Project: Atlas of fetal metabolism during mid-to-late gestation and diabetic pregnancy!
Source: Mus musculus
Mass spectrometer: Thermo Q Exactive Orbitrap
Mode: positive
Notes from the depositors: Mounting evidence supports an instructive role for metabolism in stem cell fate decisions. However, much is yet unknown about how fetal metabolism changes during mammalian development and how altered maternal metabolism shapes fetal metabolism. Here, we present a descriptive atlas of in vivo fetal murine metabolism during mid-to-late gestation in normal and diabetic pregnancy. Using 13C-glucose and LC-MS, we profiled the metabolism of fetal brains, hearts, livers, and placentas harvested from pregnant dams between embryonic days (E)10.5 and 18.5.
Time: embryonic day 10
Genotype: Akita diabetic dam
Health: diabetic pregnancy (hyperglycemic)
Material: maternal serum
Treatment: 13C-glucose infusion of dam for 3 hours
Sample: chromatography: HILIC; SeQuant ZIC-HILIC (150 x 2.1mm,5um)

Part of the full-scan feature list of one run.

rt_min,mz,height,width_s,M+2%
4.68,204.107,8.0e4,35,-
4.68,127.123,3.5e4,13,-
4.68,152.070,3.1e4,38,-
4.68,136.075,2.3e4,38,-
4.68,274.175,2.0e4,67,-
4.74,204.132,3.8e5,29,-
4.74,118.120,3.0e5,13,-
4.74,202.118,2.6e5,32,-
4.74,204.130,2.3e5,32,-
4.74,121.087,1.8e5,25,-
4.74,121.106,1.5e5,19,-
4.74,121.058,1.4e5,22,-
4.74,118.068,9.6e4,31,-
4.74,201.195,8.8e4,25,-
4.74,345.175,5.2e4,13,-
4.74,321.200,4.9e4,16,-
4.74,313.113,4.4e4,41,-
4.74,121.053,3.4e4,25,-
4.74,413.140,3.0e4,16,-
4.74,288.191,2.6e4,28,-
4.74,100.112,2.6e4,31,-
4.74,241.079,2.6e4,26,-
4.74,190.082,2.5e4,22,-
4.74,74.097,2.2e4,106,-
4.74,119.086,2.1e4,31,-
4.74,395.085,2.0e4,16,-
4.79,132.119,3.4e5,29,-
4.79,132.142,3.1e5,28,-
4.79,121.108,1.5e5,28,-
4.79,121.067,1.0e5,22,-
4.79,204.142,7.4e4,38,-
4.79,209.068,6.7e4,67,-
4.79,231.144,6.4e4,16,-
4.79,204.095,5.8e4,63,-
4.79,121.080,2.5e4,25,-
4.79,341.172,2.3e4,25,-
4.79,178.035,1.6e4,44,-
4.79,86.118,1.4e4,19,-
4.85,132.062,2.3e5,22,-
4.85,204.088,2.1e5,25,-
4.85,132.087,1.2e5,22,-
4.85,121.037,9.8e4,16,-
4.85,334.092,9.3e4,25,-
4.85,747.268,9.3e4,35,-
4.85,186.112,8.6e4,35,-
4.85,121.056,7.4e4,31,-
4.85,133.133,5.0e4,19,-
4.85,176.139,4.7e4,25,-
4.85,262.127,4.7e4,34,-
4.85,132.090,4.2e4,44,-
4.85,236.072,3.5e4,130,-
4.85,340.112,3.2e4,25,-
4.85,132.124,3.0e4,29,-
4.85,107.967,2.9e4,16,-
4.85,314.116,2.7e4,28,-
4.85,197.053,2.6e4,32,-
4.85,283.148,2.3e4,38,-
4.85,121.063,2.2e4,22,-
4.85,452.319,2.0e4,19,-
4.85,213.159,1.6e4,35,-
4.90,280.138,2.0e5,41,16
4.90,312.110,1.7e5,47,-
4.90,320.180,1.5e5,22,-
4.90,235.164,1.1e5,22,-
4.90,227.042,5.4e4,18,-
4.90,164.091,5.4e4,66,-
4.90,445.163,5.3e4,60,-
4.90,319.053,4.5e4,19,-
4.90,203.122,3.3e4,28,-
4.90,150.032,3.3e4,25,-
4.90,434.037,2.8e4,19,-
4.90,416.026,2.5e4,31,-
4.95,118.051,3.6e5,28,-
4.95,118.103,3.2e5,19,-
4.95,211.068,2.8e5,22,-
4.95,119.083,2.7e5,25,-
4.95,118.078,1.8e5,25,-
4.95,118.081,1.6e5,31,-
4.95,118.093,1.3e5,25,-
4.95,338.136,1.2e5,19,-
4.95,150.051,1.1e5,18,-
4.95,150.083,8.1e4,12,-
4.95,388.188,7.9e4,25,-
4.95,204.164,6.8e4,29,-
4.95,172.040,6.7e4,16,-
4.95,286.158,6.6e4,35,-
4.95,150.045,4.8e4,19,-
4.95,194.022,4.3e4,15,-
4.95,187.107,2.9e4,15,-
4.95,316.174,2.9e4,25,-
4.95,315.120,2.7e4,25,-
5.00,104.053,2.5e5,25,-
5.00,361.145,2.4e5,31,9
5.00,118.095,2.2e5,18,-
5.00,132.117,1.8e5,22,-
5.00,118.076,1.6e5,22,-
5.00,151.057,1.3e5,25,-
5.00,765.224,5.7e4,19,-
5.00,102.055,4.4e4,31,-
5.00,302.120,4.3e4,22,-
5.00,269.087,3.7e4,22,-
5.00,174.148,2.7e4,31,-
5.00,124.097,2.6e4,25,-
5.00,171.108,2.1e4,44,-
5.00,84.081,1.9e4,38,-
5.05,243.052,3.8e5,19,-
5.05,150.037,2.1e5,19,-
5.05,150.009,1.7e5,28,-
5.05,431.167,1.5e5,12,-
5.05,393.175,1.4e5,22,-
5.05,249.060,9.3e4,19,-
5.05,130.050,9.3e4,35,-
5.05,354.147,8.7e4,19,-
5.05,118.097,8.5e4,22,-
5.05,151.055,6.4e4,28,-
5.05,176.128,5.1e4,31,-
5.05,319.114,4.7e4,22,-
5.05,134.136,4.3e4,28,-
5.05,119.054,3.4e4,25,-
5.05,251.195,3.2e4,12,-
5.05,74.023,2.3e4,12,-
5.10,150.108,1.4e5,22,-
5.10,205.063,1.3e5,22,-
5.10,205.176,1.1e5,12,-
5.10,150.064,1.0e5,25,-
5.10,375.201,9.6e4,16,-
5.10,134.100,8.6e4,25,-
5.10,188.041,5.2e4,28,-
5.10,143.072,4.6e4,22,-
5.10,172.060,4.3e4,25,-
5.10,192.096,3.9e4,22,-
5.10,473.176,3.2e4,12,-
5.10,177.069,3.0e4,25,-
5.10,182.081,2.5e4,31,-
5.10,398.173,1.8e4,12,-
5.15,144.080,3.0e5,25,-
5.15,159.091,2.2e5,25,-
5.15,119.016,2.1e5,22,-
5.15,136.042,1.8e5,22,-
5.15,676.206,1.8e5,43,14
5.15,212.103,1.5e5,28,-
5.15,170.059,1.4e5,22,-
5.15,150.079,1.4e5,28,-
5.15,118.065,1.4e5,28,-
5.15,206.094,1.2e5,19,-
5.15,132.081,1.1e5,31,-
5.15,134.158,8.6e4,28,-
5.15,134.075,8.4e4,28,-
5.15,308.159,8.2e4,19,-
5.15,130.064,7.6e4,19,-
5.15,134.112,6.5e4,25,-
5.15,820.262,6.4e4,15,-
5.15,155.044,6.2e4,34,-
5.15,162.112,5.8e4,37,-
5.15,98.097,3.5e4,25,-
5.15,117.056,3.3e4,15,-
5.15,134.124,2.7e4,13,-
5.15,142.065,2.7e4,16,-
5.15,189.067,2.6e4,22,-
5.15,263.159,1.9e4,12,-
5.15,161.091,1.7e4,19,-
5.21,116.107,2.0e5,25,-
5.21,132.065,1.7e5,22,-
5.21,114.055,1.7e5,22,-
5.21,205.173,1.4e5,19,-
5.21,205.106,1.3e5,22,-
5.21,129.066,1.2e5,25,-
5.21,205.067,9.8e4,16,-
5.21,218.113,9.7e4,28,-
5.21,152.047,9.4e4,323,-
5.21,212.175,8.1e4,31,-
5.21,213.122,7.4e4,56,-
5.21,205.105,6.7e4,22,-
5.21,443.227,6.7e4,25,-
5.21,150.040,6.6e4,31,-
5.21,188.098,6.2e4,19,-
5.21,367.149,6.2e4,25,-
5.21,205.084,5.6e4,31,-
5.21,221.091,5.0e4,25,-
5.21,426.185,4.5e4,13,-
5.21,160.075,3.8e4,19,-
5.21,205.081,3.8e4,19,-
5.21,138.072,3.7e4,19,-
5.21,276.079,3.5e4,31,-
5.21,538.093,2.6e4,43,-
5.21,329.094,2.5e4,28,-
5.21,188.000,2.5e4,25,-
5.21,111.055,2.5e4,81,-
5.21,810.596,2.3e4,37,-
5.21,228.231,2.0e4,66,-
5.26,315.157,1.9e5,62,-
5.26,483.118,1.6e5,16,-
5.26,205.020,1.3e5,31,-
5.26,134.077,1.0e5,28,-
5.26,509.114,8.1e4,19,-
5.26,146.027,7.7e4,104,-
5.26,616.227,4.5e4,19,-
5.26,315.079,4.4e4,34,-
5.26,428.079,4.1e4,16,-
5.26,691.147,3.4e4,15,-
